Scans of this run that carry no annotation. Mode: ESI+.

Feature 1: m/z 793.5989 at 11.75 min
Peak;mz;Rel. Int.
1;95.079;7
2;145.099;7
3;175.132;15
4;447.290;7
5;495.307;6
6;513.363;10
7;583.891;6
8;790.630;8
9;791.606;13
10;793.599;100

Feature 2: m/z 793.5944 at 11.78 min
Peak;mz;Rel. Int.
1;117.089;6
2;349.268;4
3;409.269;4
4;511.350;5
5;513.353;5
6;621.486;5
7;790.574;6
8;791.578;13
9;791.651;8
10;793.594;100

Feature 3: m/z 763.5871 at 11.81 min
Peak;mz;Rel. Int.
1;117.087;19
2;184.068;62
3;185.071;23
4;309.276;21
5;389.251;20
6;563.368;17
7;737.505;22
8;760.582;21
9;761.591;54
10;763.577;100

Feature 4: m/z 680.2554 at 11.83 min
Peak;mz;Rel. Int.
1;283.255;6
2;337.103;42
3;338.104;11
4;339.104;3
5;365.134;100
6;366.136;20
7;367.135;4
8;677.510;5
9;678.518;4

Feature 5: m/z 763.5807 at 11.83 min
Peak;mz;Rel. Int.
1;175.129;20
2;184.072;56
3;189.170;16
4;233.173;23
5;309.276;40
6;479.349;16
7;563.384;17
8;760.587;24
9;761.569;58
10;763.592;100

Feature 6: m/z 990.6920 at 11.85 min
Peak;mz;Rel. Int.
1;175.131;32
2;233.172;26
3;273.184;16
4;795.549;17
5;987.212;39
6;987.710;100
7;988.208;57
8;988.717;35
9;989.184;20
10;990.691;83

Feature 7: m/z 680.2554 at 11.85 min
Peak;mz;Rel. Int.
1;283.262;5
2;284.264;4
3;327.220;3
4;337.104;41
5;338.109;6
6;365.134;100
7;366.138;26
8;367.137;4
9;395.285;3
10;677.555;3

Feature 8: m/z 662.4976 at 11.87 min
Peak;mz;Rel. Int.
1;117.087;81
2;175.131;72
3;233.171;100
4;309.277;81
5;310.279;88
6;389.253;63
7;447.289;99
8;505.332;67
9;563.375;51
10;621.412;59

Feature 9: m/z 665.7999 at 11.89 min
Peak;mz;Rel. Int.
1;117.087;26
2;175.129;27
3;186.122;15
4;233.174;20
5;389.249;21
6;447.291;32
7;505.333;22
8;563.375;15
9;621.414;18
10;663.552;100

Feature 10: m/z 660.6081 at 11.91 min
Peak;mz;Rel. Int.
1;175.131;13
2;233.173;10
3;309.277;100
4;310.281;24
5;311.290;22
6;389.250;12
7;447.293;17
8;505.331;15
9;563.380;11
10;621.416;18

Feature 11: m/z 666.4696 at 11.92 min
Peak;mz;Rel. Int.
1;117.086;31
2;175.128;31
3;186.121;33
4;233.171;29
5;447.292;44
6;505.330;30
7;563.375;30
8;621.415;29
9;663.551;100
10;664.554;60

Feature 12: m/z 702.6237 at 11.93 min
Peak;mz;Rel. Int.
1;283.258;9
2;309.244;8
3;309.278;100
4;310.277;24
5;311.296;11
6;365.137;32
7;394.275;10
8;401.227;13
9;699.501;19
10;700.516;15

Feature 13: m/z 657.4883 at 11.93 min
Peak;mz;Rel. Int.
1;117.088;8
2;233.172;6
3;309.277;100
4;310.281;10
5;311.291;13
6;459.370;8
7;505.332;6
8;592.530;5
9;621.419;6
10;655.531;6

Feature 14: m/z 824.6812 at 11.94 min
Peak;mz;Rel. Int.
1;133.079;11
2;255.229;100
3;737.515;9
4;756.557;9
5;821.654;19
6;821.718;10
7;822.545;16
8;822.652;16
9;822.888;10
10;824.671;25

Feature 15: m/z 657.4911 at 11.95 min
Peak;mz;Rel. Int.
1;157.118;9
2;175.130;7
3;233.172;7
4;309.276;100
5;310.283;23
6;311.292;18
7;389.241;9
8;447.287;6
9;592.516;5
10;655.509;11

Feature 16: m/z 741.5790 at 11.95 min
Peak;mz;Rel. Int.
1;127.072;13
2;184.073;15
3;255.228;24
4;323.193;20
5;327.213;13
6;605.447;39
7;699.483;15
8;739.495;16
9;739.606;47
10;741.584;100

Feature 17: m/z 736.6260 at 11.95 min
Peak;mz;Rel. Int.
1;111.111;9
2;184.071;37
3;200.115;8
4;202.120;8
5;255.228;100
6;256.228;21
7;281.247;8
8;283.257;13
9;297.276;21
10;734.621;15

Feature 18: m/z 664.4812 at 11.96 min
Peak;mz;Rel. Int.
1;117.086;96
2;175.130;100
3;186.121;65
4;233.173;85
5;291.212;46
6;389.248;65
7;447.289;92
8;505.334;61
9;563.374;61
10;621.417;81

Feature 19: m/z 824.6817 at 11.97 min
Peak;mz;Rel. Int.
1;255.228;100
2;305.139;8
3;496.328;10
4;699.509;8
5;802.886;8
6;821.635;8
7;822.562;20
8;822.655;17
9;822.699;9
10;824.683;16

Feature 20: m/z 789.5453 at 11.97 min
Peak;mz;Rel. Int.
1;184.073;89
2;297.095;19
3;311.295;18
4;445.231;26
5;446.227;16
6;729.533;17
7;785.597;22
8;786.603;38
9;787.592;53
10;789.545;100

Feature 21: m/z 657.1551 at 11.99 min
Peak;mz;Rel. Int.
1;175.128;15
2;233.174;20
3;309.276;100
4;310.281;40
5;311.293;7
6;459.368;10
7;505.332;11
8;563.382;8
9;592.526;7
10;655.519;14

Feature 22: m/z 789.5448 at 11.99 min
Peak;mz;Rel. Int.
1;133.082;23
2;184.070;58
3;425.309;18
4;445.232;31
5;785.546;19
6;786.557;37
7;786.597;45
8;787.600;34
9;787.668;22
10;789.543;100

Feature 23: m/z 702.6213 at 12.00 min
Peak;mz;Rel. Int.
1;233.074;9
2;309.277;100
3;309.324;7
4;310.280;22
5;311.287;26
6;365.134;30
7;419.248;16
8;420.262;10
9;699.534;9
10;700.532;12

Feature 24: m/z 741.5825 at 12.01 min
Peak;mz;Rel. Int.
1;117.085;13
2;255.226;17
3;257.234;12
4;285.255;10
5;325.202;12
6;397.375;11
7;605.449;33
8;739.568;36
9;739.611;47
10;741.581;100

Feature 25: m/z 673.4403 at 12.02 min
Peak;mz;Rel. Int.
1;157.119;20
2;283.258;100
3;309.275;22
4;311.293;17
5;325.206;52
6;326.213;17
7;357.275;37
8;605.447;55
9;606.451;30
10;671.524;17

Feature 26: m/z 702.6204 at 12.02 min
Peak;mz;Rel. Int.
1;121.099;17
2;309.277;100
3;310.278;39
4;311.293;22
5;345.231;25
6;365.133;44
7;415.280;19
8;419.249;49
9;420.258;17
10;700.563;17

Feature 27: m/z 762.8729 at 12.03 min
Peak;mz;Rel. Int.
1;117.087;59
2;157.119;39
3;175.130;67
4;233.171;46
5;438.290;48
6;447.292;43
7;679.459;40
8;737.496;68
9;759.576;100
10;760.578;53

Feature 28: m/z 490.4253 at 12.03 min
Peak;mz;Rel. Int.
1;149.078;6
2;165.088;44
3;166.093;4
4;174.101;4
5;207.098;100
6;208.102;13
7;217.930;4
8;227.196;10
9;431.388;8
10;487.372;8

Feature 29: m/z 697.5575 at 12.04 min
Peak;mz;Rel. Int.
1;306.245;11
2;333.193;13
3;337.110;15
4;413.306;11
5;415.274;11
6;419.252;11
7;631.460;20
8;695.577;66
9;696.000;11
10;697.557;100

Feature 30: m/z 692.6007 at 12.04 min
Peak;mz;Rel. Int.
1;255.230;100
2;256.237;17
3;283.263;30
4;297.276;12
5;465.366;11
6;667.441;11
7;667.791;15
8;668.113;12
9;689.514;11
10;690.496;13

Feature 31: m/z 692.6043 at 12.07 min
Peak;mz;Rel. Int.
1;133.079;16
2;255.230;100
3;256.230;16
4;283.262;22
5;404.248;9
6;667.452;19
7;667.788;11
8;689.525;17
9;690.574;10
10;692.598;14

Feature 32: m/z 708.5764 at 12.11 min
Peak;mz;Rel. Int.
1;233.073;16
2;255.225;7
3;337.235;7
4;361.235;7
5;365.132;100
6;366.146;31
7;367.145;5
8;705.536;8
9;706.587;8
10;708.578;21

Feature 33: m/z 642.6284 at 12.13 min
Peak;mz;Rel. Int.
1;315.094;22
2;317.172;11
3;318.175;6
4;325.195;9
5;333.108;7
6;335.342;12
7;389.169;54
8;390.171;7
9;639.540;7
10;642.629;100

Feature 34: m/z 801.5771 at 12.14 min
Peak;mz;Rel. Int.
1;117.091;45
2;158.122;43
3;175.132;50
4;307.242;41
5;421.943;41
6;438.286;78
7;785.076;40
8;797.584;58
9;799.525;54
10;799.594;100

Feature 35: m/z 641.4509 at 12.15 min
Peak;mz;Rel. Int.
1;315.096;30
2;317.170;23
3;325.196;20
4;333.106;19
5;335.342;29
6;389.168;100
7;390.166;24
8;638.539;46
9;639.548;16
10;641.453;25

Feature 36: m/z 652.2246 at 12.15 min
Peak;mz;Rel. Int.
1;256.231;2
2;337.103;100
3;338.107;19
4;339.115;3
5;340.113;2
6;650.530;3

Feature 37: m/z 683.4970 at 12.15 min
Peak;mz;Rel. Int.
1;175.128;34
2;233.174;24
3;337.103;38
4;338.109;52
5;365.134;100
6;366.135;88
7;367.143;34
8;389.259;25
9;505.342;23
10;681.556;68

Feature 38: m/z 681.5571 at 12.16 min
Peak;mz;Rel. Int.
1;117.090;4
2;337.102;44
3;338.104;6
4;365.135;100
5;366.138;22
6;387.235;5
7;563.381;5
8;679.461;5
9;679.550;5
10;681.562;8

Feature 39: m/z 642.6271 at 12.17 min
Peak;mz;Rel. Int.
1;308.291;5
2;315.095;12
3;329.241;6
4;333.106;13
5;335.343;17
6;339.103;5
7;389.167;28
8;390.168;12
9;639.536;6
10;642.626;100

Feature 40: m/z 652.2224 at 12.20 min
Peak;mz;Rel. Int.
1;255.230;3
2;337.102;100
3;338.105;16
4;339.104;3

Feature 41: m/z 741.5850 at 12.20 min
Peak;mz;Rel. Int.
1;97.099;6
2;124.083;6
3;189.160;7
4;256.231;6
5;308.287;7
6;309.274;6
7;322.690;6
8;325.208;8
9;739.602;32
10;741.581;100

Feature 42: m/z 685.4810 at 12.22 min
Peak;mz;Rel. Int.
1;115.072;61
2;117.087;95
3;175.128;100
4;186.118;60
5;233.174;98
6;291.212;53
7;389.252;63
8;447.287;72
9;505.327;62
10;683.540;62

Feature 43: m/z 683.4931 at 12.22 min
Peak;mz;Rel. Int.
1;157.117;25
2;175.129;46
3;233.172;26
4;291.214;28
5;338.103;44
6;365.135;75
7;366.138;100
8;447.286;27
9;563.372;26
10;679.464;36

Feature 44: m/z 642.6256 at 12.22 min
Peak;mz;Rel. Int.
1;233.076;5
2;282.272;5
3;325.198;9
4;326.199;5
5;335.340;22
6;336.338;5
7;337.101;4
8;389.166;23
9;639.551;5
10;642.623;100

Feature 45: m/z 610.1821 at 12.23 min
Peak;mz;Rel. Int.
1;167.050;23
2;239.092;46
3;281.049;22
4;285.007;31
5;299.059;25
6;309.278;50
7;355.064;100
8;356.067;44
9;357.066;22
10;418.993;30

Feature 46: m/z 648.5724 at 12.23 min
Peak;mz;Rel. Int.
1;255.229;17
2;283.259;5
3;297.276;3
4;337.102;100
5;338.105;11
6;361.238;2

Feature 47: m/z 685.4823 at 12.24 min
Peak;mz;Rel. Int.
1;117.087;91
2;175.129;75
3;233.174;100
4;291.213;54
5;389.247;97
6;438.283;64
7;447.290;63
8;505.337;69
9;621.405;46
10;679.458;82

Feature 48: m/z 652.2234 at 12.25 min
Peak;mz;Rel. Int.
1;255.228;4
2;256.234;2
3;311.199;2
4;337.101;100
5;338.106;17
6;339.111;3

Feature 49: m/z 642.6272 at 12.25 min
Peak;mz;Rel. Int.
1;308.287;8
2;309.278;7
3;325.198;8
4;335.337;20
5;336.347;7
6;337.104;10
7;389.166;11
8;639.516;7
9;640.514;9
10;642.630;100

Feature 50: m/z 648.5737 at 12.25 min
Peak;mz;Rel. Int.
1;255.229;26
2;256.231;3
3;283.260;4
4;337.102;100
5;338.104;16

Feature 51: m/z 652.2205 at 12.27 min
Peak;mz;Rel. Int.
1;256.235;4
2;337.103;100
3;338.105;14
4;339.106;4

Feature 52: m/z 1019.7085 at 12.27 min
Peak;mz;Rel. Int.
1;117.087;42
2;157.116;30
3;186.121;43
4;291.217;49
5;447.293;36
6;1016.234;62
7;1016.735;100
8;1017.228;68
9;1017.710;63
10;1019.719;93

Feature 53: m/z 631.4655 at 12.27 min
Peak;mz;Rel. Int.
1;255.228;11
2;283.259;100
3;284.270;23
4;319.227;12
5;327.221;34
6;345.234;10
7;349.210;88
8;350.213;22
9;629.477;21
10;631.469;24

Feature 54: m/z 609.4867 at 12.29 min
Peak;mz;Rel. Int.
1;149.043;49
2;221.081;65
3;239.098;43
4;267.000;43
5;268.973;51
6;299.050;51
7;327.222;62
8;355.065;100
9;356.071;49
10;607.534;41

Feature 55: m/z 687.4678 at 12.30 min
Peak;mz;Rel. Int.
1;157.120;49
2;175.130;70
3;233.172;78
4;273.184;58
5;283.257;51
6;389.252;71
7;447.288;88
8;621.420;76
9;679.465;81
10;687.463;100

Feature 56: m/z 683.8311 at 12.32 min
Peak;mz;Rel. Int.
1;117.086;58
2;175.130;51
3;233.172;100
4;291.213;67
5;365.134;72
6;366.137;51
7;389.255;48
8;447.293;79
9;621.409;53
10;681.551;49

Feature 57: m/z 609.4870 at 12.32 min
Peak;mz;Rel. Int.
1;167.049;45
2;259.166;61
3;283.261;65
4;309.272;100
5;323.254;45
6;327.224;56
7;338.104;47
8;355.073;72
9;418.992;52
10;607.515;95

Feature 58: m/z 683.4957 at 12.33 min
Peak;mz;Rel. Int.
1;117.088;62
2;175.130;100
3;233.172;78
4;365.134;57
5;366.136;73
6;438.287;47
7;447.290;63
8;505.334;60
9;621.420;70
10;679.456;53

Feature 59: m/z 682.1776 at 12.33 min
Peak;mz;Rel. Int.
1;157.119;10
2;175.130;16
3;233.171;17
4;337.104;43
5;338.109;8
6;365.134;100
7;366.138;28
8;389.248;10
9;447.288;10
10;563.376;11

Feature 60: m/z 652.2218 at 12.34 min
Peak;mz;Rel. Int.
1;255.228;3
2;256.233;2
3;337.103;100
4;338.106;28
5;339.108;2
6;586.515;2
7;649.481;2
8;650.476;3

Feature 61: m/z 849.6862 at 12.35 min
Peak;mz;Rel. Int.
1;117.087;13
2;337.103;10
3;395.369;20
4;531.427;13
5;563.404;14
6;565.426;16
7;845.649;13
8;846.661;17
9;847.671;53
10;849.688;100

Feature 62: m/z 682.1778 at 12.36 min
Peak;mz;Rel. Int.
1;117.087;16
2;175.129;20
3;233.172;20
4;337.102;57
5;338.106;15
6;365.135;100
7;366.139;26
8;389.250;13
9;447.290;12
10;505.335;11

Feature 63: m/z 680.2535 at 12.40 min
Peak;mz;Rel. Int.
1;117.088;8
2;157.118;7
3;337.103;38
4;338.105;11
5;365.134;100
6;366.138;18
7;389.252;6
8;447.293;7
9;505.333;11
10;563.374;8

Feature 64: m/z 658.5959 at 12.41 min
Peak;mz;Rel. Int.
1;307.259;9
2;308.292;13
3;309.276;100
4;310.278;26
5;311.288;67
6;312.292;10
7;317.171;41
8;343.221;12
9;587.516;16
10;655.527;11

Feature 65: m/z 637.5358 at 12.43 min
Peak;mz;Rel. Int.
1;268.298;6
2;283.267;9
3;309.274;8
4;325.196;17
5;337.105;16
6;365.132;8
7;463.350;6
8;635.455;6
9;635.507;15
10;637.533;100

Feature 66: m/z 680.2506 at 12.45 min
Peak;mz;Rel. Int.
1;117.086;10
2;175.130;9
3;337.103;47
4;338.105;10
5;365.135;100
6;366.136;22
7;447.289;14
8;505.331;12
9;563.380;12
10;621.420;8

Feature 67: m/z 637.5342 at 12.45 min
Peak;mz;Rel. Int.
1;193.119;7
2;283.252;7
3;283.280;8
4;325.197;17
5;337.100;30
6;338.111;8
7;634.546;6
8;635.477;6
9;635.525;15
10;637.534;100

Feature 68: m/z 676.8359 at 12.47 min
Peak;mz;Rel. Int.
1;175.132;4
2;226.946;3
3;233.170;4
4;337.102;56
5;338.106;6
6;365.135;100
7;366.138;15
8;606.541;4
9;621.413;3
10;663.449;7

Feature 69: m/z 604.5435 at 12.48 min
Peak;mz;Rel. Int.
1;89.057;11
2;255.230;100
3;256.231;12
4;293.142;6
5;319.223;12
6;365.135;64
7;366.134;8
8;377.314;7
9;601.443;7
10;602.497;8

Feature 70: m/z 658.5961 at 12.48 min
Peak;mz;Rel. Int.
1;147.114;8
2;175.134;7
3;283.262;7
4;307.258;7
5;309.275;100
6;310.281;18
7;311.295;34
8;317.169;42
9;318.174;17
10;655.534;17

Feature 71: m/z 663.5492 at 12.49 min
Peak;mz;Rel. Int.
1;226.947;10
2;311.293;36
3;351.229;17
4;365.140;14
5;439.210;11
6;495.266;40
7;496.282;11
8;551.330;15
9;661.539;15
10;663.549;100

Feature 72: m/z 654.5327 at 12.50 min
Peak;mz;Rel. Int.
1;195.101;5
2;309.276;4
3;317.177;7
4;337.102;100
5;338.106;40
6;339.107;5
7;586.513;4
8;651.505;4
9;651.548;4
10;654.537;20

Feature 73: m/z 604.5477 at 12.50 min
Peak;mz;Rel. Int.
1;134.999;6
2;255.229;100
3;256.234;13
4;283.263;12
5;284.269;8
6;319.205;9
7;365.135;30
8;366.142;7
9;400.051;6
10;587.216;6

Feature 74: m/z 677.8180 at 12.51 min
Peak;mz;Rel. Int.
1;117.085;6
2;175.131;5
3;233.174;6
4;337.102;49
5;338.105;12
6;365.133;100
7;366.136;23
8;607.389;15
9;663.454;36
10;664.452;8

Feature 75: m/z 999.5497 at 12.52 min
Peak;mz;Rel. Int.
1;337.102;100
2;338.106;12
3;339.109;3
4;685.439;14
5;686.438;7

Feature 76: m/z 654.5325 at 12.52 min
Peak;mz;Rel. Int.
1;309.274;6
2;317.170;9
3;337.102;100
4;338.104;39
5;339.105;4
6;343.221;5
7;586.521;5
8;651.560;6
9;652.542;4
10;654.531;24

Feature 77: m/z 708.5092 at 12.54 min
Peak;mz;Rel. Int.
1;365.133;100
2;366.135;27
3;495.267;21
4;551.327;30
5;607.383;25
6;608.384;17
7;663.454;17
8;664.453;14
9;705.560;10
10;706.561;9

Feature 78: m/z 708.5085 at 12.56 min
Peak;mz;Rel. Int.
1;365.134;100
2;366.138;18
3;495.263;20
4;551.325;38
5;607.387;46
6;608.388;23
7;663.456;28
8;664.461;15
9;705.563;18
10;706.565;12

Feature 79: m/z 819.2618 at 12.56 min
Peak;mz;Rel. Int.
1;115.070;28
2;117.086;38
3;157.117;40
4;175.130;50
5;186.118;41
6;233.171;57
7;337.102;100
8;447.300;35
9;505.414;33
10;654.595;56

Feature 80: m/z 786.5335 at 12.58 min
Peak;mz;Rel. Int.
1;123.086;5
2;124.083;100
3;125.085;11
4;184.070;68
5;185.072;6
6;226.950;5
7;307.259;10
8;309.271;6
9;445.230;8
10;783.522;5

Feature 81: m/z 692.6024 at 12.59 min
Peak;mz;Rel. Int.
1;173.129;8
2;255.228;100
3;256.232;11
4;283.261;22
5;297.122;7
6;379.264;18
7;533.333;10
8;619.422;9
9;689.425;8
10;690.546;8

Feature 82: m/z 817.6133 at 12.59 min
Peak;mz;Rel. Int.
1;117.086;24
2;175.131;31
3;233.169;30
4;337.103;61
5;505.421;23
6;636.592;25
7;637.592;29
8;654.600;100
9;655.606;54
10;795.547;22

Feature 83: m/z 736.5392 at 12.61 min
Peak;mz;Rel. Int.
1;184.068;100
2;210.137;9
3;255.230;21
4;297.268;17
5;369.945;8
6;383.285;9
7;640.350;9
8;686.798;18
9;687.489;8
10;734.548;17

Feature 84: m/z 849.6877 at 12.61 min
Peak;mz;Rel. Int.
1;159.111;10
2;249.149;9
3;283.261;30
4;365.133;20
5;565.431;18
6;566.435;11
7;567.432;12
8;847.584;12
9;847.684;52
10;849.688;100

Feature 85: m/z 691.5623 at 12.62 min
Peak;mz;Rel. Int.
1;255.228;59
2;256.230;32
3;297.277;42
4;379.255;34
5;687.457;39
6;687.805;100
7;688.136;33
8;688.441;39
9;689.548;33
10;691.560;53

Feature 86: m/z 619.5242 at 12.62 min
Peak;mz;Rel. Int.
1;230.201;2
2;311.293;8
3;312.291;5
4;466.799;2
5;467.302;2
6;616.612;5
7;617.404;2
8;617.489;2
9;617.652;2
10;619.524;100

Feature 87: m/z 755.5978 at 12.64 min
Peak;mz;Rel. Int.
1;117.087;15
2;133.077;12
3;146.978;25
4;184.068;20
5;227.140;13
6;445.227;25
7;685.444;12
8;687.128;14
9;753.565;20
10;755.603;100

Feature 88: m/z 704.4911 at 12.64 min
Peak;mz;Rel. Int.
1;115.070;8
2;175.128;6
3;307.263;7
4;365.135;100
5;366.136;16
6;607.379;8
7;663.450;15
8;701.533;8
9;702.528;6
10;702.576;6

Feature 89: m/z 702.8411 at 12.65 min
Peak;mz;Rel. Int.
1;115.071;18
2;157.117;19
3;175.129;26
4;226.953;20
5;283.259;26
6;307.260;57
7;309.271;23
8;365.135;100
9;563.363;19
10;622.421;19

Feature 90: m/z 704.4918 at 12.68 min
Peak;mz;Rel. Int.
1;157.115;7
2;175.130;14
3;226.949;6
4;233.174;7
5;283.256;16
6;365.134;100
7;366.137;17
8;607.400;7
9;663.458;10
10;702.531;10

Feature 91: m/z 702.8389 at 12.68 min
Peak;mz;Rel. Int.
1;115.071;43
2;175.130;35
3;233.171;51
4;307.261;100
5;308.267;28
6;365.139;96
7;447.301;36
8;563.373;30
9;699.576;33
10;700.561;26

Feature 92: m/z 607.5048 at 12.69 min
Peak;mz;Rel. Int.
1;247.242;13
2;255.228;97
3;256.234;24
4;295.201;100
5;296.202;36
6;337.102;18
7;338.108;11
8;366.136;14
9;604.506;13
10;605.509;20

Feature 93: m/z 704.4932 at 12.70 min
Peak;mz;Rel. Int.
1;117.088;14
2;175.127;10
3;233.176;7
4;283.260;17
5;307.257;14
6;365.134;100
7;366.134;15
8;561.365;8
9;563.368;6
10;701.524;6

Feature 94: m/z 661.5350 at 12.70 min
Peak;mz;Rel. Int.
1;233.167;11
2;309.271;16
3;311.294;17
4;495.263;54
5;496.268;12
6;551.332;28
7;552.328;18
8;607.385;19
9;659.516;18
10;661.537;100

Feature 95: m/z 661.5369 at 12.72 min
Peak;mz;Rel. Int.
1;297.273;13
2;306.273;12
3;309.274;36
4;317.171;15
5;375.252;13
6;495.263;40
7;496.277;18
8;551.327;42
9;607.390;28
10;661.537;100

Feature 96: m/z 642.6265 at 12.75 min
Peak;mz;Rel. Int.
1;187.143;10
2;233.074;9
3;283.263;10
4;307.260;11
5;325.197;23
6;335.336;8
7;338.114;9
8;341.311;11
9;640.540;8
10;642.628;100

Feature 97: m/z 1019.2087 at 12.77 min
Peak;mz;Rel. Int.
1;157.123;19
2;175.131;31
3;233.174;20
4;244.163;30
5;302.200;25
6;853.589;17
7;1016.228;55
8;1016.735;86
9;1017.232;61
10;1019.209;100

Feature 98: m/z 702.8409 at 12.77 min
Peak;mz;Rel. Int.
1;117.085;37
2;175.130;27
3;233.174;37
4;283.257;30
5;291.211;33
6;307.259;78
7;365.133;100
8;409.261;29
9;496.326;30
10;563.374;50

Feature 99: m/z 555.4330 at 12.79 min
Peak;mz;Rel. Int.
1;83.084;6
2;165.163;7
3;177.126;7
4;237.211;6
5;273.176;45
6;274.177;17
7;327.223;100
8;328.229;17
9;365.141;6
10;555.426;17

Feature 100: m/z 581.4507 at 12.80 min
Peak;mz;Rel. Int.
1;90.975;8
2;133.107;9
3;175.145;8
4;267.156;9
5;298.340;7
6;299.194;52
7;300.195;7
8;327.223;100
9;328.230;19
10;581.451;47

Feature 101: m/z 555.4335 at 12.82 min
Peak;mz;Rel. Int.
1;135.112;8
2;219.207;13
3;237.219;7
4;265.244;13
5;273.176;70
6;274.182;13
7;327.223;100
8;328.232;15
9;337.095;6
10;555.432;28

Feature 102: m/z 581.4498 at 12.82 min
Peak;mz;Rel. Int.
1;211.092;8
2;265.156;7
3;299.195;100
4;300.203;13
5;301.198;10
6;327.227;93
7;328.225;25
8;337.100;7
9;579.450;7
10;581.450;47

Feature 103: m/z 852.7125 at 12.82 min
Peak;mz;Rel. Int.
1;283.260;100
2;284.266;30
3;565.428;15
4;567.440;18
5;581.451;28
6;582.451;14
7;849.684;22
8;850.688;34
9;850.738;13
10;852.709;50

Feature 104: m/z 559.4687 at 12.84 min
Peak;mz;Rel. Int.
1;133.102;8
2;249.119;8
3;255.229;62
4;256.229;19
5;257.232;7
6;274.177;8
7;305.241;13
8;556.428;7
9;557.451;23
10;559.463;100

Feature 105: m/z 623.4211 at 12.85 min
Peak;mz;Rel. Int.
1;273.178;61
2;274.188;9
3;327.225;74
4;328.230;16
5;555.433;90
6;556.443;24
7;557.443;10
8;619.540;10
9;620.539;33
10;621.538;100

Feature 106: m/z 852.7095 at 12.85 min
Peak;mz;Rel. Int.
1;133.084;13
2;283.259;100
3;284.264;36
4;338.105;9
5;567.434;10
6;581.453;16
7;849.646;14
8;849.702;18
9;850.687;23
10;852.708;79

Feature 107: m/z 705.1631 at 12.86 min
Peak;mz;Rel. Int.
1;117.086;17
2;157.118;17
3;175.129;15
4;233.171;15
5;365.133;100
6;438.287;11
7;447.292;12
8;505.332;13
9;563.376;12
10;679.466;11

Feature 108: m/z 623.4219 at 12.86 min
Peak;mz;Rel. Int.
1;273.176;31
2;283.132;9
3;327.225;67
4;337.105;13
5;555.437;100
6;556.442;38
7;619.515;12
8;620.526;58
9;621.382;11
10;621.543;76

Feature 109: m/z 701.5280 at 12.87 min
Peak;mz;Rel. Int.
1;117.087;43
2;157.117;33
3;175.128;52
4;186.122;61
5;233.169;100
6;291.216;32
7;307.256;45
8;447.289;47
9;621.418;49
10;679.455;39

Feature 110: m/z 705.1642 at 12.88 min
Peak;mz;Rel. Int.
1;117.088;29
2;175.129;17
3;233.171;15
4;244.162;11
5;283.259;11
6;365.135;100
7;366.141;15
8;447.295;11
9;505.337;17
10;621.410;11

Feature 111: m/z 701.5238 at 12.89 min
Peak;mz;Rel. Int.
1;117.086;46
2;157.121;45
3;175.130;100
4;233.172;86
5;244.165;42
6;291.211;44
7;307.261;38
8;505.332;43
9;621.417;58
10;679.456;42

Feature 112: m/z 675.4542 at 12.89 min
Peak;mz;Rel. Int.
1;309.276;5
2;325.209;20
3;326.211;8
4;327.222;12
5;328.228;5
6;337.103;39
7;361.233;7
8;365.135;100
9;607.464;42
10;608.473;12

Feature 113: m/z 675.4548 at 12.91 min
Peak;mz;Rel. Int.
1;325.207;36
2;326.214;9
3;327.224;23
4;337.102;52
5;361.222;7
6;365.134;100
7;366.133;5
8;607.464;61
9;608.473;26
10;673.540;12

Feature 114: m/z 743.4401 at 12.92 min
Peak;mz;Rel. Int.
1;184.071;15
2;307.262;13
3;325.209;29
4;327.225;17
5;328.236;7
6;607.467;100
7;608.473;30
8;609.474;13
9;701.504;16
10;741.597;18

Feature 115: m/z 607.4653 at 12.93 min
Peak;mz;Rel. Int.
1;247.239;4
2;255.231;15
3;256.230;5
4;265.248;4
5;311.290;5
6;325.208;95
7;326.215;20
8;327.224;100
9;328.227;15
10;607.464;57

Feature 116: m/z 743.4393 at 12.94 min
Peak;mz;Rel. Int.
1;279.198;9
2;325.207;33
3;327.222;22
4;397.379;11
5;607.466;100
6;608.466;26
7;609.469;15
8;701.507;20
9;739.608;14
10;741.565;12

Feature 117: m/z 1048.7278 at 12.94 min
Peak;mz;Rel. Int.
1;117.085;25
2;233.176;44
3;273.185;23
4;534.876;21
5;679.465;23
6;1045.253;47
7;1045.745;100
8;1046.248;74
9;1046.754;66
10;1048.728;89

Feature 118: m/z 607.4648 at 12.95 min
Peak;mz;Rel. Int.
1;247.239;9
2;255.227;13
3;256.231;5
4;265.250;4
5;311.293;8
6;325.209;100
7;326.210;24
8;327.223;77
9;328.224;10
10;607.464;60

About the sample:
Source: Homo sapiens
Mass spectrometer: maXis
Study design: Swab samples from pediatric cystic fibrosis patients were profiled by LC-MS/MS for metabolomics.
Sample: clinical group: pediatric cystic fibrosis; method: maXis LC-MS/MS
Title: Pediatric CF samples
